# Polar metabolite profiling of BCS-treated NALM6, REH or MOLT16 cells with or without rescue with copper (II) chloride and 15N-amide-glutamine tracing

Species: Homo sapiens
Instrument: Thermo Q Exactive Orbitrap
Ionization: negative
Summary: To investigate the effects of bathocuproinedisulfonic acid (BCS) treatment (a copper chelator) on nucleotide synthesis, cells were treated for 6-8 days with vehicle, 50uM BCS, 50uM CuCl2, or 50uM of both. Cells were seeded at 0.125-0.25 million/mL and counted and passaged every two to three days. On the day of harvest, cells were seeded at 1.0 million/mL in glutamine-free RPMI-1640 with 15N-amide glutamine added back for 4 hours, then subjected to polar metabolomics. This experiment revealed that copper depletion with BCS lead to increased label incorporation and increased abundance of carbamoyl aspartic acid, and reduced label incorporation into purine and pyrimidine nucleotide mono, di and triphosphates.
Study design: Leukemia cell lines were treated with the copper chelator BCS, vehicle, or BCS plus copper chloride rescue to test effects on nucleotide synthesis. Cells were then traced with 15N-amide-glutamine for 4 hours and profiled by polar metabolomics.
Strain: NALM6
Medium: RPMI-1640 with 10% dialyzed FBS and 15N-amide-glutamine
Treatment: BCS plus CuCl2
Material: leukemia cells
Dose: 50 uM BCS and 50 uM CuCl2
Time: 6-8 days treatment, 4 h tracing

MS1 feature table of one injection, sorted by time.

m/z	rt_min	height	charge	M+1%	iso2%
223.986	3.19	6.0e5	-	-	-
378.989	3.19	5.9e5	-	-	-
490.882	3.19	4.7e5	1	24	-
564.003	3.19	1.8e5	1	27	-
176.040	3.19	1.8e5	-	-	-
149.995	3.19	1.4e5	-	-	-
130.043	3.19	1.3e5	-	-	-
287.998	3.23	1.3e5	-	-	-
492.877	3.23	1.3e5	-	-	-
82.041	3.26	1.6e5	-	-	-
148.053	3.26	1.6e5	-	-	-
411.964	3.28	1.5e6	-	-	-
161.011	3.28	5.3e5	-	-	-
290.980	3.28	3.5e5	-	-	-
179.990	3.28	2.0e5	-	-	-
461.908	3.30	5.2e5	-	-	-
257.031	3.30	1.3e5	-	-	-
170.011	3.31	2.4e6	1	7	-
107.992	3.31	1.0e6	-	-	-
89.025	3.31	9.6e5	-	-	-
135.032	3.31	9.3e5	-	-	-
186.005	3.31	4.2e5	-	-	-
122.997	3.31	2.0e5	-	-	-
383.966	3.31	1.7e5	-	-	-
148.989	3.31	1.5e5	-	-	-
167.000	3.31	1.4e5	-	-	-
178.929	3.31	1.3e5	-	-	-
149.995	3.31	1.2e5	-	-	-
413.960	3.33	1.3e5	-	-	-
133.996	3.33	1.4e5	-	-	-
140.000	3.33	1.2e5	-	-	-
117.021	3.36	8.4e5	-	-	-
87.045	3.36	2.1e5	-	-	-
184.953	3.36	1.9e5	-	-	-
454.969	3.38	1.9e5	-	-	-
364.986	3.38	1.4e5	-	-	-
381.970	3.38	1.8e6	1	16	-
123.010	3.38	1.6e6	-	-	-
396.999	3.38	1.5e6	-	-	-
152.000	3.38	2.3e5	-	-	-
153.990	3.38	2.3e5	-	-	-
94.996	3.38	2.0e5	-	-	-
148.025	3.38	1.4e5	-	-	-
366.979	3.41	1.2e6	-	-	-
168.968	3.41	6.2e5	-	-	-
448.920	3.41	3.5e5	-	-	-
427.172	3.41	2.9e5	-	-	-
106.997	3.41	2.6e5	-	-	-
179.002	3.41	2.1e5	-	-	-
92.026	3.41	1.8e5	-	-	-
137.037	3.41	1.7e5	-	-	-
124.993	3.43	2.2e6	-	-	-
132.058	3.43	2.7e5	-	-	-
186.966	3.43	2.5e5	-	-	-
82.030	3.43	1.9e5	-	-	-
427.179	3.43	1.8e5	-	-	-
140.973	3.43	1.5e5	-	-	-
137.980	3.43	1.4e5	-	-	-
132.931	3.43	1.2e5	-	-	-
392.986	3.45	2.3e5	-	-	-
111.010	3.46	1.9e6	-	-	-
412.956	3.46	1.0e6	-	-	-
209.004	3.46	5.4e5	-	-	-
552.937	3.46	4.7e5	-	-	-
426.697	3.46	2.8e5	-	-	-
398.003	3.46	2.7e5	-	-	-
426.890	3.46	1.8e5	-	-	-
166.986	3.46	1.6e5	-	-	-
150.003	3.48	1.6e6	-	-	-
161.991	3.48	1.1e6	-	-	-
136.996	3.48	8.9e5	-	-	-
367.971	3.48	7.7e5	1	25	-
856.880	3.48	5.0e5	-	-	-
886.855	3.48	2.7e5	-	-	-
426.985	3.48	2.4e5	-	-	-
876.864	3.48	2.3e5	-	-	-
276.981	3.48	2.1e5	-	-	-
122.004	3.48	1.9e5	-	-	-
130.043	3.48	1.6e5	-	-	-
177.998	3.48	1.5e5	-	-	-
135.004	3.48	1.3e5	-	-	-
294.969	3.48	1.3e5	-	-	-
280.983	3.48	1.2e5	-	-	-
274.985	3.50	2.0e6	-	-	-
113.962	3.50	5.3e5	-	-	-
112.988	3.50	4.8e5	-	-	-
426.705	3.50	3.6e5	-	-	-
152.984	3.50	3.5e5	-	-	-
187.949	3.50	2.7e5	-	-	-
172.959	3.50	1.9e5	-	-	-
404.930	3.50	1.7e5	-	-	-
153.961	3.50	1.4e5	-	-	-
178.930	3.50	1.3e5	-	-	-
367.981	3.50	1.3e5	-	-	-
428.903	3.50	1.3e5	-	-	-
127.005	3.53	3.7e5	-	-	-
71.014	3.53	3.1e5	-	-	-
108.977	3.53	2.9e5	-	-	-
152.996	3.53	2.6e5	-	-	-
103.004	3.53	2.3e5	-	-	-
179.993	3.53	1.8e5	-	-	-
137.942	3.53	1.4e5	-	-	-
230.956	3.53	1.2e5	-	-	-
140.991	3.53	1.2e5	-	-	-
73.030	3.55	8.7e5	-	-	-
150.987	3.55	7.9e5	-	-	-
194.012	3.55	6.3e5	-	-	-
115.005	3.55	4.6e5	-	-	-
145.016	3.55	3.9e5	-	-	-
152.984	3.55	3.6e5	-	-	-
109.985	3.55	3.5e5	-	-	-
83.014	3.55	3.1e5	-	-	-
191.021	3.55	2.9e5	-	-	-
184.980	3.55	2.2e5	-	-	-
169.009	3.55	2.0e5	-	-	-
122.026	3.55	1.9e5	-	-	-
143.960	3.55	1.8e5	-	-	-
151.007	3.55	1.2e5	-	-	-
854.883	3.58	1.4e6	1	38	-
87.009	3.58	5.6e5	-	-	-
106.997	3.58	3.6e5	-	-	-
152.997	3.58	3.2e5	-	-	-
153.040	3.58	2.2e5	-	-	-
169.989	3.58	2.0e5	-	-	-
83.991	3.58	1.9e5	-	-	-
96.999	3.58	1.9e5	-	-	-
431.932	3.58	1.6e5	-	-	-
171.963	3.58	1.6e5	-	-	-
123.992	3.58	1.5e5	-	-	-
97.983	3.58	1.3e5	-	-	-
91.022	3.60	4.0e5	-	-	-
153.990	3.60	4.0e5	-	-	-
213.964	3.60	2.8e5	-	-	-
179.992	3.60	1.9e5	-	-	-
79.019	3.60	1.7e5	-	-	-
427.179	3.62	2.0e5	-	-	-
395.179	3.63	2.0e5	-	-	-
188.954	3.63	1.8e5	-	-	-
81.988	3.63	1.8e5	-	-	-
152.973	3.65	2.4e6	-	-	-
151.965	3.65	2.0e6	-	-	-
139.991	3.65	1.9e6	-	-	-
294.961	3.65	1.4e6	1	13	-
109.042	3.65	1.3e6	-	-	-
426.907	3.65	1.2e6	-	-	-
185.962	3.65	1.1e6	-	-	-
167.990	3.65	1.0e6	-	-	-
198.978	3.65	9.5e5	-	-	-
260.923	3.65	8.9e5	-	-	-
490.882	3.65	8.5e5	-	-	-
81.046	3.65	8.4e5	-	-	-
122.009	3.65	8.0e5	-	-	-
216.934	3.65	7.6e5	-	-	-
200.957	3.65	6.8e5	-	-	-
426.962	3.65	5.7e5	-	-	-
214.973	3.65	5.7e5	-	-	-
426.701	3.65	4.5e5	-	-	-
143.968	3.65	4.3e5	-	-	-
426.899	3.65	4.2e5	-	-	-
106.737	3.65	3.8e5	-	-	-
140.973	3.65	3.7e5	-	-	-
165.994	3.65	3.5e5	-	-	-
382.984	3.65	3.5e5	-	-	-
199.949	3.65	2.9e5	-	-	-
227.202	3.65	2.9e5	-	-	-
462.901	3.65	2.7e5	-	-	-
335.947	3.65	2.5e5	-	-	-
92.026	3.65	2.5e5	-	-	-
108.004	3.65	2.4e5	-	-	-
183.954	3.65	2.1e5	-	-	-
84.976	3.65	2.0e5	-	-	-
381.981	3.65	1.9e5	-	-	-
243.991	3.65	1.8e5	-	-	-
323.982	3.65	1.3e5	-	-	-
522.961	3.65	1.3e5	-	-	-
144.960	3.68	5.4e5	-	-	-
220.019	3.68	4.0e5	-	-	-
290.958	3.68	4.0e5	-	-	-
85.030	3.68	3.7e5	-	-	-
398.979	3.68	3.3e5	-	-	-
120.011	3.68	3.2e5	-	-	-
182.996	3.68	1.8e5	-	-	-
156.967	3.70	9.6e5	-	-	-
229.955	3.70	7.7e5	-	-	-
106.997	3.70	7.1e5	-	-	-
92.014	3.70	6.4e5	-	-	-
91.030	3.70	5.6e5	-	-	-
257.960	3.70	4.5e5	-	-	-
306.844	3.70	2.1e5	-	-	-
394.757	3.72	9.2e5	-	-	-
395.168	3.72	4.9e5	-	-	-
136.005	3.72	2.4e6	-	-	-
230.947	3.72	1.6e6	-	-	-
259.970	3.72	4.8e5	-	-	-
109.989	3.72	4.2e5	-	-	-
262.983	3.72	3.8e5	-	-	-
260.969	3.72	3.5e5	-	-	-
259.964	3.72	2.8e5	-	-	-
823.914	3.75	2.1e6	1	70	-
128.966	3.75	1.7e6	-	-	-
321.985	3.75	1.5e6	-	-	-
190.971	3.75	1.1e6	-	-	-
153.008	3.75	1.1e6	-	-	-
430.928	3.75	1.1e6	-	-	-
141.957	3.75	9.6e5	-	-	-
812.921	3.75	6.3e5	-	-	-
426.698	3.75	3.4e5	-	-	-
87.996	3.75	2.9e5	-	-	-
395.171	3.77	1.9e6	-	-	-
520.964	3.77	1.7e6	1	15	-
618.955	3.77	1.2e6	-	-	-
427.170	3.77	4.3e5	-	-	-
293.953	3.77	3.1e5	-	-	-
212.966	3.77	1.4e6	-	-	-
183.001	3.77	1.4e6	-	-	-
261.959	3.77	1.1e6	-	-	-
153.990	3.77	1.0e6	-	-	-
394.923	3.77	9.0e5	-	-	-
395.995	3.77	7.6e5	-	-	-
155.964	3.77	7.1e5	-	-	-
231.955	3.77	6.1e5	-	-	-
230.996	3.77	5.3e5	-	-	-
594.980	3.77	4.1e5	-	-	-
310.978	3.77	3.5e5	-	-	-
308.961	3.77	3.0e5	-	-	-
165.998	3.80	6.9e5	-	-	-
277.990	3.80	6.2e5	-	-	-
126.988	3.80	5.3e5	-	-	-
257.936	3.80	3.3e5	-	-	-
395.941	3.82	6.3e5	-	-	-
307.127	3.82	3.2e5	-	-	-
123.016	3.82	1.7e6	-	-	-
152.985	3.82	1.2e6	-	-	-
353.974	3.82	7.6e5	-	-	-
257.939	3.82	7.0e5	-	-	-
154.995	3.82	6.7e5	-	-	-
218.991	3.82	6.3e5	-	-	-
144.960	3.82	5.8e5	-	-	-
396.175	3.82	3.6e5	-	-	-
215.988	3.82	3.6e5	-	-	-
139.965	3.85	8.5e5	-	-	-
151.995	3.85	5.7e5	-	-	-
139.030	3.85	5.6e5	-	-	-
87.885	3.87	2.0e6	-	-	-
106.997	3.87	1.9e6	-	-	-
153.990	3.87	1.4e6	-	-	-
262.983	3.87	8.5e5	-	-	-
291.950	3.87	6.2e5	-	-	-
259.966	3.87	5.7e5	-	-	-
247.978	3.87	5.5e5	-	-	-
395.756	3.87	4.2e5	-	-	-
394.909	3.87	4.0e5	-	-	-
168.047	3.89	1.1e6	-	-	-
194.012	3.89	8.3e5	-	-	-
125.999	3.89	7.0e5	-	-	-
257.952	3.89	6.0e5	-	-	-
257.948	3.89	6.0e5	-	-	-
274.001	3.89	5.9e5	-	-	-
258.012	3.92	7.9e5	-	-	-
302.014	3.92	5.2e5	-	-	-
364.992	3.94	4.8e5	-	-	-
257.944	3.94	8.2e5	-	-	-
307.125	3.94	6.2e5	-	-	-
395.759	3.94	3.5e5	-	-	-
394.915	3.96	5.4e5	-	-	-
207.983	3.97	1.2e6	-	-	-
233.978	3.97	1.2e6	-	-	-
175.983	3.97	1.1e6	-	-	-
152.940	3.97	6.3e5	-	-	-
367.007	3.99	1.5e6	-	-	-
140.992	3.99	1.3e6	-	-	-
275.013	3.99	5.3e5	-	-	-
183.001	4.01	1.6e6	-	-	-
215.988	4.01	1.5e6	-	-	-
212.019	4.01	1.4e6	-	-	-
231.955	4.01	1.1e6	-	-	-
247.978	4.01	7.4e5	-	-	-
395.008	4.03	1.3e6	-	-	-
291.950	4.03	3.3e5	-	-	-
258.012	4.04	1.6e6	-	-	-
154.998	4.04	1.5e6	-	-	-
261.991	4.04	1.1e6	-	-	-
306.844	4.04	1.0e6	-	-	-
230.996	4.04	1.0e6	-	-	-
136.995	4.04	9.2e5	-	-	-
259.966	4.04	8.9e5	-	-	-
310.977	4.04	6.7e5	-	-	-
246.970	4.04	4.9e5	-	-	-
114.970	4.06	2.2e6	-	-	-
138.982	4.06	2.0e6	-	-	-
127.973	4.06	1.1e6	-	-	-
92.014	4.06	9.5e5	-	-	-
260.096	4.06	9.3e5	-	-	-
243.991	4.06	9.3e5	-	-	-
260.091	4.06	9.3e5	-	-	-
218.991	4.06	9.2e5	-	-	-
236.969	4.06	8.0e5	-	-	-
394.924	4.08	1.3e6	-	-	-
823.913	4.09	1.7e6	-	-	-
139.031	4.09	1.4e6	-	-	-
229.975	4.09	1.3e6	-	-	-
257.952	4.09	1.1e6	-	-	-
259.868	4.09	8.2e5	-	-	-
302.967	4.09	7.2e5	-	-	-
259.999	4.11	5.9e5	-	-	-
258.999	4.11	2.0e6	-	-	-
138.944	4.11	1.4e6	-	-	-
185.962	4.11	1.3e6	-	-	-
197.007	4.11	1.2e6	-	-	-
108.005	4.11	1.0e6	-	-	-
258.016	4.11	9.9e5	-	-	-
227.012	4.11	7.5e5	-	-	-
196.041	4.11	6.9e5	-	-	-
395.168	4.13	1.8e6	-	-	-
206.991	4.14	1.9e6	-	-	-
152.984	4.14	1.9e6	-	-	-
126.987	4.14	1.5e6	-	-	-
175.487	4.16	2.2e6	-	-	-
258.025	4.16	1.7e6	-	-	-
176.985	4.16	1.7e6	-	-	-
178.052	4.16	1.4e6	-	-	-
159.986	4.16	1.1e6	-	-	-
246.970	4.16	1.0e6	-	-	-
291.957	4.18	2.0e6	-	-	-
154.997	4.18	1.9e6	-	-	-
201.998	4.18	1.2e6	-	-	-
200.984	4.18	1.2e6	-	-	-
306.844	4.18	1.1e6	-	-	-
395.015	4.18	9.6e5	-	-	-
136.996	4.18	6.7e5	-	-	-
259.966	4.20	1.2e6	-	-	-
353.975	4.21	2.4e6	-	-	-
153.990	4.21	2.1e6	-	-	-
260.096	4.21	1.1e6	-	-	-
303.007	4.21	9.3e5	-	-	-
260.090	4.21	9.0e5	-	-	-
247.978	4.23	1.0e6	-	-	-
229.999	4.23	1.6e6	-	-	-
257.944	4.23	9.4e5	-	-	-
155.978	4.26	2.4e6	-	-	-
307.004	4.26	2.1e6	-	-	-
141.986	4.26	1.6e6	-	-	-
258.875	4.26	1.3e6	-	-	-
259.874	4.26	1.2e6	-	-	-
416.948	4.28	1.1e6	-	-	-
277.990	4.28	1.8e6	-	-	-
146.008	4.28	1.4e6	-	-	-
198.987	4.28	1.2e6	-	-	-
302.015	4.28	1.1e6	-	-	-
258.020	4.28	1.1e6	-	-	-
154.049	4.28	1.0e6	-	-	-
229.016	4.31	2.1e6	-	-	-
178.988	4.31	1.1e6	-	-	-
307.003	4.32	2.4e6	-	-	-
394.923	4.33	2.3e6	-	-	-
618.955	4.33	1.5e6	-	-	-
293.968	4.33	7.6e5	-	-	-
395.015	4.35	1.1e6	-	-	-
274.001	4.35	1.5e6	-	-	-
259.874	4.35	1.4e6	-	-	-
78.906	4.35	1.2e6	-	-	-
310.978	4.35	1.1e6	-	-	-
177.003	4.35	9.0e5	-	-	-
246.970	4.35	7.5e5	-	-	-
257.947	4.37	1.1e6	-	-	-
233.978	4.38	2.3e6	-	-	-
215.988	4.38	2.2e6	-	-	-
229.975	4.38	1.9e6	-	-	-
257.952	4.38	1.6e6	-	-	-
257.935	4.38	1.6e6	-	-	-
258.016	4.38	1.5e6	-	-	-
258.025	4.38	1.2e6	-	-	-
141.986	4.38	1.0e6	-	-	-
255.236	4.40	5.3e5	-	-	-
175.983	4.40	2.3e6	-	-	-
176.019	4.40	2.2e6	-	-	-
150.003	4.40	1.2e6	-	-	-
242.005	4.40	1.0e6	-	-	-
382.966	4.42	1.7e6	-	-	-
261.990	4.43	2.3e6	-	-	-
259.964	4.43	1.5e6	-	-	-
260.096	4.45	1.6e6	-	-	-
198.987	4.45	1.3e6	-	-	-
416.948	4.45	9.8e5	-	-	-
230.080	4.47	1.2e6	-	-	-
205.983	4.47	1.1e6	-	-	-
154.996	4.50	2.2e6	-	-	-
153.990	4.50	1.9e6	-	-	-
307.129	4.50	1.6e6	-	-	-
262.978	4.50	1.4e6	-	-	-
88.107	4.52	1.7e6	-	-	-
176.985	4.55	2.3e6	-	-	-
140.992	4.55	2.3e6	-	-	-
152.986	4.55	2.1e6	-	-	-
198.015	4.55	1.7e6	-	-	-
310.978	4.55	1.7e6	-	-	-
429.936	4.55	1.5e6	-	-	-
263.972	4.55	1.4e6	-	-	-
302.015	4.55	1.2e6	-	-	-
258.873	4.57	1.2e6	-	-	-
